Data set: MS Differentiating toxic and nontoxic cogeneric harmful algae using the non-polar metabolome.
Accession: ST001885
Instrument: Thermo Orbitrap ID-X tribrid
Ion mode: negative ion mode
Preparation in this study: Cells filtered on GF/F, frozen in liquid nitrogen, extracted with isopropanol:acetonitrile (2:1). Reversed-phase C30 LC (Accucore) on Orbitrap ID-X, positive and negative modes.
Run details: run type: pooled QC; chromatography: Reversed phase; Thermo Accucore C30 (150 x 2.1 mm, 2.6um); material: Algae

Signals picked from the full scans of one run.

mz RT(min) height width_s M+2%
999.697 5.90 1.1e5 9 -
212.911 5.90 1.1e5 37 -
159.975 5.90 1.8e5 9 -
777.600 5.90 1.2e5 4 -
838.307 5.91 3.5e5 6 -
830.592 5.92 2.8e5 6 -
707.527 5.92 2.3e5 5 -
308.998 5.94 1.5e5 24 -
1346.749 5.95 3.0e5 6 36
1368.731 5.95 1.6e5 6 39
1382.749 5.95 1.5e5 7 -
433.012 5.95 1.2e5 21 -
775.515 5.95 1.1e5 4 -
997.555 5.97 1.8e5 6 -
709.562 5.97 1.7e5 4 -
663.629 5.99 1.8e5 18 -
1145.731 5.99 1.0e5 6 -
977.490 5.99 1.0e5 4 -
633.619 6.00 3.6e5 13 -
1255.701 6.00 2.2e5 6 22
341.004 6.00 1.7e5 25 -
817.657 6.01 2.3e5 5 -
323.013 6.01 1.5e5 24 -
250.995 6.01 1.1e5 47 -
299.099 6.02 3.7e5 18 -
731.528 6.02 1.0e5 6 -
998.577 6.03 1.7e5 4 -
785.536 6.03 2.1e5 6 -
667.515 6.03 1.9e5 5 -
716.552 6.03 1.5e5 5 -
341.145 6.03 1.1e5 22 -
717.548 6.04 6.5e5 5 14
1063.564 6.04 2.0e5 4 -
223.029 6.04 1.1e5 9 -
192.989 6.05 1.3e5 25 -
1375.301 6.05 1.2e5 5 108
451.039 6.05 1.0e5 52 -
1313.309 6.07 1.3e5 6 -
719.594 6.08 3.2e5 5 17
291.008 6.08 1.8e5 42 -
239.060 6.08 1.5e5 9 -
1147.713 6.09 4.0e5 6 29
997.582 6.10 1.6e5 2 -
680.515 6.11 1.3e5 4 -
791.616 6.12 1.8e5 4 -
313.079 6.12 1.5e5 8 -
681.512 6.13 5.9e5 4 13
655.496 6.13 4.7e5 4 -
629.547 6.13 4.1e5 4 -
693.531 6.13 3.2e5 7 -
883.667 6.13 2.9e5 4 22
638.553 6.13 2.6e5 3 52
566.550 6.13 2.1e5 3 -
762.548 6.13 1.4e5 3 -
654.500 6.13 1.1e5 4 -
1180.117 6.14 2.2e5 3 -
1018.513 6.15 1.6e5 4 -
898.580 6.15 1.6e5 3 -
997.580 6.15 1.6e5 4 -
752.531 6.15 1.0e5 5 -
723.484 6.15 1.8e5 6 -
749.499 6.16 2.5e5 6 -
677.545 6.16 1.6e5 7 -
818.592 6.17 5.6e5 6 17
1431.879 6.17 4.1e5 4 34
945.647 6.17 1.5e5 12 -
1985.157 6.17 1.2e5 3 -
1063.564 6.17 1.1e5 4 -
1963.152 6.18 3.0e5 4 67
723.535 6.18 2.9e5 6 -
1334.750 6.18 2.0e5 3 -
173.435 6.18 1.9e5 7 -
1123.553 6.18 1.4e5 3 -
1147.546 6.19 2.7e5 5 46
1576.131 6.19 2.5e5 6 77
1028.561 6.19 2.1e5 4 32
1953.149 6.19 1.7e5 2 49
1962.149 6.19 1.6e5 4 -
707.527 6.19 1.5e5 4 -
1143.571 6.19 1.1e5 5 -
696.578 6.20 5.9e5 4 -
1001.543 6.20 4.8e5 5 33
810.556 6.20 2.7e5 3 -
997.583 6.20 2.4e5 4 -
764.566 6.20 1.8e5 4 -
1004.543 6.20 1.8e5 5 -
1161.562 6.20 1.2e5 5 -
1108.589 6.20 1.2e5 3 -
1066.579 6.20 1.0e5 2 -
1396.766 6.21 5.7e5 4 45
933.683 6.21 4.5e5 6 24
1265.672 6.21 1.1e5 4 -
1259.750 6.21 1.1e5 6 -
1418.748 6.22 1.5e5 5 -
1339.320 6.24 1.7e5 4 68
1014.726 6.25 3.4e5 4 23
1311.302 6.25 3.3e5 4 -
954.705 6.25 3.1e5 4 29
881.508 6.25 2.9e5 6 21
323.013 6.25 1.4e5 15 -
223.029 6.26 5.2e5 4 -
165.041 6.26 5.2e5 5 -
935.519 6.26 4.4e5 4 27
1266.793 6.26 2.1e5 4 33
1347.326 6.26 2.1e5 3 81
959.699 6.26 1.6e5 5 -
314.078 6.26 1.4e5 5 -
1026.254 6.26 1.3e5 4 -
239.060 6.27 5.9e5 4 -
387.097 6.27 1.6e5 4 -
259.002 6.27 1.4e5 13 -
1025.254 6.27 1.2e5 4 -
1115.670 6.27 1.1e5 3 -
996.676 6.27 2.6e5 5 32
240.060 6.27 1.0e5 4 -
1929.982 6.31 5.7e5 4 -
1945.977 6.31 1.6e5 3 -
1956.066 6.31 1.5e5 5 -
1101.468 6.32 3.8e5 4 40
977.462 6.32 2.2e5 4 95
1471.346 6.32 1.1e5 4 109
825.531 6.33 4.0e5 4 -
992.488 6.33 3.1e5 4 -
827.514 6.33 1.7e5 4 -
1656.029 6.33 1.7e5 3 -
1071.473 6.33 1.4e5 4 52
824.535 6.33 1.3e5 5 -
791.616 6.34 1.2e5 4 -
1123.713 6.35 2.8e5 4 32
756.547 6.35 2.2e5 6 -
773.630 6.35 2.2e5 9 -
509.459 6.35 1.2e5 3 -
1381.863 6.35 1.0e5 6 -
1481.893 6.36 1.5e5 4 62
731.528 6.36 1.2e5 4 -
1367.317 6.36 1.1e5 4 -
1954.064 6.38 1.1e5 9 -
1147.746 6.39 4.5e5 4 32
818.592 6.39 2.3e5 6 -
1034.440 6.39 1.7e5 7 -
1348.766 6.39 1.3e5 4 -
1957.065 6.39 1.3e5 3 -
1281.831 6.39 2.9e5 4 37
1031.439 6.40 2.1e5 7 -
1147.546 6.40 1.3e5 4 -
1125.549 6.41 5.8e5 3 39
1071.715 6.41 1.7e5 5 -
1141.685 6.41 1.7e5 5 -
1114.815 6.41 1.5e5 5 -
1001.543 6.42 2.7e5 5 -
815.626 6.42 2.6e5 5 -
1028.561 6.42 1.3e5 3 -
725.499 6.44 5.6e5 4 -
1316.809 6.44 3.6e5 4 41
1002.546 6.44 2.9e5 4 -
1033.438 6.44 2.4e5 7 -
1361.962 6.44 1.2e5 3 62
1210.005 6.45 6.0e5 2 22
859.667 6.45 4.6e5 4 25
833.652 6.45 4.6e5 4 -
719.532 6.45 3.3e5 3 -
1025.586 6.45 1.9e5 6 -
724.503 6.45 1.6e5 4 -
1580.078 6.45 1.5e5 2 -
1209.009 6.45 1.4e5 3 -
1407.879 6.46 3.7e5 4 44
1307.848 6.46 1.9e5 4 -
1451.320 6.46 1.2e5 3 -
927.469 6.47 6.4e5 4 34
722.594 6.47 2.8e5 3 -
1520.104 6.47 2.6e5 3 95
613.504 6.47 2.2e5 3 -
173.436 6.47 1.7e5 4 -
983.540 6.47 1.3e5 6 -
619.567 6.47 1.2e5 4 -
947.663 6.47 1.2e5 5 -
673.526 6.47 1.1e5 3 -
973.666 6.47 1.1e5 4 -
719.583 6.48 5.8e5 3 9
710.594 6.48 5.6e5 4 -
1455.912 6.48 4.6e5 4 49
1236.021 6.48 4.5e5 3 39
901.693 6.48 3.6e5 4 -
248.961 6.48 3.5e5 6 -
1262.019 6.48 1.9e5 3 43
945.704 6.48 1.7e5 4 -
919.689 6.48 1.6e5 4 -
750.519 6.48 1.4e5 3 -
943.688 6.48 1.4e5 5 -
1101.729 6.48 1.3e5 4 -
677.645 6.48 1.3e5 7 -
959.684 6.48 1.2e5 6 -
467.448 6.48 1.2e5 7 -
549.527 6.48 1.1e5 4 -
1000.700 6.48 1.1e5 8 -
720.535 6.48 1.0e5 7 -
709.562 6.48 1.0e5 4 -
1606.095 6.48 1.0e5 3 -
925.693 6.49 5.8e5 5 26
751.515 6.49 4.6e5 4 -
